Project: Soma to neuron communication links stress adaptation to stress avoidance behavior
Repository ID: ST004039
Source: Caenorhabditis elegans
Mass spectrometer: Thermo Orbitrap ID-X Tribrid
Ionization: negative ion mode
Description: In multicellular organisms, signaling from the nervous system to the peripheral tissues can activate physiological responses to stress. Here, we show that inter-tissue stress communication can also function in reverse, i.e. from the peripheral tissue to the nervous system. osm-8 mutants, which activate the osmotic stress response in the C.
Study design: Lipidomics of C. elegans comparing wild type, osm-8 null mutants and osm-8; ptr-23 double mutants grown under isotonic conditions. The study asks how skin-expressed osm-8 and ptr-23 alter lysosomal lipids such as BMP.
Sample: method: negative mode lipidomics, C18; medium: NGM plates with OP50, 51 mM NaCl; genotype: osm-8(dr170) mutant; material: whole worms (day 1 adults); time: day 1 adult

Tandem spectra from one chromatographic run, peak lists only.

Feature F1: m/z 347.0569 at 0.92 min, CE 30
strong (>30%): 59.014
medium (5-30%): 59.389 139.694 184.202 265.154

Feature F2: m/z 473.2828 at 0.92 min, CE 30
strong (>30%): 59.014
weak (<5%): 473.283

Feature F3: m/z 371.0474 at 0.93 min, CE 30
strong (>30%): 293.070
medium (5-30%): 59.014 87.008 353.037

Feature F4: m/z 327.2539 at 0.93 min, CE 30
strong (>30%): 59.014 327.256
medium (5-30%): 115.927 195.013 277.710

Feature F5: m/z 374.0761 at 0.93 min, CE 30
strong (>30%): 61.988 358.015
medium (5-30%): 59.014 225.008 226.009 317.949 357.014 359.010

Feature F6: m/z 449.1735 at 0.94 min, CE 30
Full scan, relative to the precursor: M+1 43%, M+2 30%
strong (>30%): 59.014 61.988 63.284 66.307 87.009 135.496 176.341 187.742

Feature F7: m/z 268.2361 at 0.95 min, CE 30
strong (>30%): 196.510 268.238
medium (5-30%): 50.106 55.713 58.975 202.058

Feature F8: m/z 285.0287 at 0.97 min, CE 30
strong (>30%): 59.014
medium (5-30%): 81.905 87.009 150.068

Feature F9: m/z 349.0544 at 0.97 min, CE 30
strong (>30%): 59.014
medium (5-30%): 62.842 152.878 185.628

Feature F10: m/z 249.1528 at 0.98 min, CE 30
strong (>30%): 153.891 173.942 185.889 215.864

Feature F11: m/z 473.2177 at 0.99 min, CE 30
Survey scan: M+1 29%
strong (>30%): 59.014

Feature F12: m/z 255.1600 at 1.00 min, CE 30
strong (>30%): 73.029 255.162

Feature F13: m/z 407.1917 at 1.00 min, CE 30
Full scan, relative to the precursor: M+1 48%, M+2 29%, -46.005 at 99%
strong (>30%): 50.630 59.003 59.014 77.385 113.060 138.564 221.674

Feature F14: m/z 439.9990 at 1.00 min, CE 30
strong (>30%): 61.988
medium (5-30%): 59.014 68.162 74.225 102.097 286.392

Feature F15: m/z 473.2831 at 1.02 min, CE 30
strong (>30%): 59.014

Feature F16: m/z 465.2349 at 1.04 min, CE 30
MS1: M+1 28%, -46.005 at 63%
strong (>30%): 465.236
medium (5-30%): 59.014 61.988 78.901 87.009

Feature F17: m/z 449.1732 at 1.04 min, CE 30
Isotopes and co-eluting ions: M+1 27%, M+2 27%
strong (>30%): 59.014 61.988 87.009 120.086 439.481

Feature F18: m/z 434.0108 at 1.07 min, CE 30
strong (>30%): 374.245
medium (5-30%): 59.014 285.973
weak (<5%): 61.988 434.014

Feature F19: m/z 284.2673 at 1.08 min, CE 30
strong (>30%): 284.267
medium (5-30%): 59.014 59.953 77.039 100.957

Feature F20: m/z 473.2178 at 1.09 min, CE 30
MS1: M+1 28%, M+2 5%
strong (>30%): 59.014

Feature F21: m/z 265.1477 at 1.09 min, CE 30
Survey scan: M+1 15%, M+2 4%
strong (>30%): 265.148
medium (5-30%): 96.960

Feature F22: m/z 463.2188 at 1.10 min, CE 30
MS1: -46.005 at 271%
strong (>30%): 57.035 59.014 61.988 87.009 99.045 113.061 121.030 217.003

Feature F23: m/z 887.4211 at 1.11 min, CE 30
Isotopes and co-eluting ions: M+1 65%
strong (>30%): 105.949 312.381 537.533

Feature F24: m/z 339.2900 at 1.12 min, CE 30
strong (>30%): 339.292
medium (5-30%): 339.075 339.144 339.204 620.815 796.733 1103.684 1239.781

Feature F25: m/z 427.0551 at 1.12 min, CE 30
strong (>30%): 59.014 427.056
medium (5-30%): 191.910 205.160 367.089

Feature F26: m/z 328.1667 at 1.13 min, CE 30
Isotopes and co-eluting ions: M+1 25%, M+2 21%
strong (>30%): 286.145
medium (5-30%): 59.014 284.178 285.162

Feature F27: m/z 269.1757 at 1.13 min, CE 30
strong (>30%): 269.176
medium (5-30%): 256.102

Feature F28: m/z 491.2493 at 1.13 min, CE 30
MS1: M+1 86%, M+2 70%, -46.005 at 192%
strong (>30%): 59.014 61.988 97.066 99.045 294.215
medium (5-30%): 399.728

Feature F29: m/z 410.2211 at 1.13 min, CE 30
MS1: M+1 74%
strong (>30%): 61.989 65.859 175.256 273.454 279.653

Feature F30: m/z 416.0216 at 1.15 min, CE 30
strong (>30%): 59.014
medium (5-30%): 53.390 61.988 87.009 158.468 325.622
weak (<5%): 161.407
